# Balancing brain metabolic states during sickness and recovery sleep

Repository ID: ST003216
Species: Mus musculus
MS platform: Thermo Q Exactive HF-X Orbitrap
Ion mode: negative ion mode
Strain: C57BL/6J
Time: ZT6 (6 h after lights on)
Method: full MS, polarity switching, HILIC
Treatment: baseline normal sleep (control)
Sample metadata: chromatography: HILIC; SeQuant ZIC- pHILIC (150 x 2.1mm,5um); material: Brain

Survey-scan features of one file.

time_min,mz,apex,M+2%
5.30,87.0451,3.8e6,-
5.30,138.0195,3.7e6,-
5.30,73.0294,2.3e6,-
5.30,95.9800,7.0e5,-
5.30,99.0087,4.2e5,-
5.32,235.0822,1.9e6,-
5.34,174.9565,2.8e5,-
5.34,446.1701,1.5e5,-
5.36,81.0457,3.4e5,-
5.36,68.0141,2.3e5,-
5.36,166.0615,1.5e5,-
5.36,65.9984,1.3e5,-
5.38,82.0410,6.4e5,-
5.38,236.0855,1.9e5,-
5.43,107.0362,3.7e6,-
5.43,109.0406,2.0e6,-
5.43,132.0566,2.0e6,-
5.43,121.0518,1.4e6,-
5.43,163.0625,1.0e6,-
5.43,145.0518,9.9e5,-
5.43,134.0359,8.6e5,-
5.43,148.0515,8.4e5,-
5.43,133.0518,7.2e5,-
5.43,118.0409,6.9e5,-
5.43,122.0358,6.9e5,-
5.43,136.0515,6.8e5,-
5.43,120.0566,6.6e5,-
5.43,131.0362,5.7e5,-
5.43,175.0624,5.1e5,-
5.43,150.0671,4.8e5,-
5.43,157.0519,4.7e5,-
5.43,147.0675,4.4e5,-
5.43,177.0780,4.3e5,-
5.43,171.0676,4.2e5,-
5.43,159.0676,4.2e5,-
5.43,162.0672,4.1e5,-
5.43,135.0674,3.7e5,-
5.43,108.0202,3.6e5,-
5.43,130.0409,3.6e5,-
5.43,149.0467,3.3e5,-
5.43,173.0832,3.1e5,-
5.43,179.0575,3.0e5,-
5.43,138.0671,2.8e5,-
5.43,202.0733,2.8e5,-
5.43,189.0782,2.7e5,-
5.43,186.0785,2.6e5,-
5.43,172.0628,2.6e5,-
5.43,134.0722,2.4e5,-
5.43,160.0627,2.3e5,-
5.43,161.0470,2.3e5,-
5.43,200.0941,2.3e5,-
5.43,133.0406,2.1e5,-
5.43,216.0890,2.0e5,-
5.43,166.0617,2.0e5,-
5.43,215.1049,2.0e5,-
5.43,173.0469,1.9e5,-
5.43,108.0566,1.8e5,-
5.43,214.0734,1.8e5,-
5.43,90.0097,1.8e5,-
5.43,152.0464,1.7e5,-
5.43,198.0785,1.7e5,-
5.43,139.0511,1.7e5,-
5.43,191.0938,1.6e5,-
5.43,187.0625,1.5e5,-
5.43,178.0621,1.5e5,-
5.43,119.0249,1.4e5,-
5.43,151.0511,1.4e5,-
5.43,158.0471,1.4e5,-
5.49,138.0195,3.7e6,-
5.53,143.1076,3.3e6,-
5.55,87.0451,3.6e6,-
5.55,255.2329,2.8e6,-
5.56,174.9565,2.9e5,-
5.58,139.0163,1.3e5,-
5.62,94.9901,4.0e5,-
5.64,143.1076,3.5e6,-
5.64,107.0362,7.7e5,-
5.64,172.9577,7.0e5,-
5.64,132.0566,6.6e5,-
5.64,163.0625,3.1e5,-
5.64,130.0409,2.4e5,-
5.64,118.0410,2.0e5,-
5.64,159.0676,1.7e5,-
5.66,174.9565,3.0e5,-
5.70,73.0294,2.3e6,-
5.70,137.1043,4.6e5,-
5.70,123.0215,3.8e5,-
5.72,379.0563,3.7e5,-
5.75,95.9801,8.0e5,-
5.75,85.0295,7.8e5,-
5.77,129.0920,2.5e6,-
5.77,78.9188,1.6e5,-
5.81,89.0244,1.5e6,-
5.81,84.0090,1.1e6,-
5.81,80.9168,1.8e5,-
5.85,137.1044,3.5e6,-
5.85,132.0301,5.6e5,-
5.91,156.9460,1.5e5,-
5.93,129.0920,2.5e6,-
5.93,95.9801,8.2e5,-
